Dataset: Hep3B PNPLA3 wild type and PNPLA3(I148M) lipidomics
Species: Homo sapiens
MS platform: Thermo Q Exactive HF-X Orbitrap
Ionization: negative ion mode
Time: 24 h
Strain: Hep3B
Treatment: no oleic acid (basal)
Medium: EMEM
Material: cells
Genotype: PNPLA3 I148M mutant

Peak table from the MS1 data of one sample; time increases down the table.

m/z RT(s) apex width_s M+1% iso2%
340.2030 156 3.6e4 30 - -
520.2654 157 2.2e5 6 - -
515.2622 157 1.4e5 13 - -
255.2330 157 1.0e5 10 - -
401.0822 157 5.3e4 16 - -
441.2465 157 4.4e4 10 - -
302.8288 157 4.2e4 7 - -
321.2103 158 1.2e5 6 - -
210.8836 158 7.9e4 21 - -
387.1029 158 4.1e4 23 - -
588.2529 158 3.5e4 6 - -
256.9548 158 3.5e4 26 - -
437.2456 159 4.5e4 10 - -
302.8308 161 3.6e4 8 - -
311.2228 161 3.4e4 14 - -
207.0882 162 4.3e4 17 - -
212.9644 162 4.3e4 40 - -
574.4206 162 4.1e4 13 - -
641.3773 163 2.1e5 9 28 -
709.3651 163 6.6e4 9 - -
703.3481 163 5.8e4 9 - -
777.3527 163 4.7e4 7 - -
634.3331 163 4.6e4 8 - -
573.1334 163 3.5e4 7 92 -
506.3247 163 1.8e5 12 32 -
275.0762 164 8.9e4 32 - -
210.9686 164 8.1e4 38 - -
288.2928 164 6.3e4 7 - -
512.3627 165 7.3e4 11 - -
681.2962 165 3.8e4 7 - -
281.2487 165 3.5e4 8 - -
484.3313 166 3.1e5 7 - -
553.3252 166 9.5e4 7 - -
546.2814 167 6.6e4 9 - -
262.0746 167 4.1e4 9 - -
413.2463 167 3.9e4 9 - -
621.3124 167 3.8e4 6 - -
491.2624 168 1.5e5 14 34 -
423.2750 170 6.0e4 12 - -
301.2172 177 3.6e4 12 - -
524.3357 182 9.3e4 13 29 -
599.3204 186 2.6e5 6 29 8
436.2832 186 1.3e5 8 25 -
511.3040 188 8.9e4 8 25 -
526.3516 190 6.7e4 11 29 -
494.3253 191 4.3e4 10 29 -
271.2279 194 9.9e4 7 16 -
524.2995 196 6.5e4 12 29 -
462.2991 196 4.9e4 9 29 -
580.3620 198 4.8e4 11 29 -
492.3098 204 5.3e4 8 25 -
511.3042 205 3.8e4 7 - -
599.2180 207 3.6e4 8 37 -
327.1269 207 3.5e4 11 - -
427.1582 209 5.1e4 12 38 -
297.2434 210 4.4e4 15 26 -
353.1428 221 3.9e4 11 - -
303.2329 227 1.2e5 12 23 -
695.4338 229 5.3e4 23 - -
443.2624 230 5.1e4 7 - -
694.4305 233 1.3e5 21 - -
214.5130 236 5.6e4 13 - -
840.3110 236 3.5e4 5 - -
555.1548 237 6.6e4 6 - -
348.9539 237 6.2e4 20 - -
704.3369 238 5.7e4 14 47 -
636.3494 239 2.3e5 12 34 -
772.3244 239 4.2e4 11 - -
1091.7244 240 4.8e4 6 - -
329.2484 240 4.5e4 9 - -
469.2780 241 1.6e5 13 25 -
698.3202 241 4.0e4 13 - -
295.2277 241 4.0e4 11 - -
212.9787 242 3.1e5 22 - -
283.2642 242 1.4e5 8 - -
299.9189 242 9.4e4 12 - -
344.9789 242 4.9e4 17 - -
568.6136 242 3.7e4 11 - -
407.1686 242 3.6e4 12 - -
232.9863 243 2.6e5 15 - -
384.9352 243 1.7e5 14 - -
616.2843 243 1.0e5 8 - -
1003.6733 243 8.2e4 6 48 -
961.6264 243 7.2e4 5 - -
678.2543 243 5.1e4 7 - -
720.4460 243 4.9e4 17 - -
298.9571 243 3.4e4 8 - -
271.0159 244 2.2e5 20 - -
214.5100 244 1.0e5 9 - -
401.2905 244 7.4e4 8 - -
610.2672 244 6.8e4 9 - -
401.0825 244 5.1e4 20 - -
684.2711 244 5.0e4 7 - -
264.9343 244 4.9e4 17 - -
368.9614 244 4.1e4 17 - -
231.9852 244 3.6e4 10 - -
594.3776 245 3.0e5 10 40 -
430.0690 245 3.6e4 7 - -
212.8812 245 3.5e4 6 - -
506.3249 250 3.2e5 9 26 -
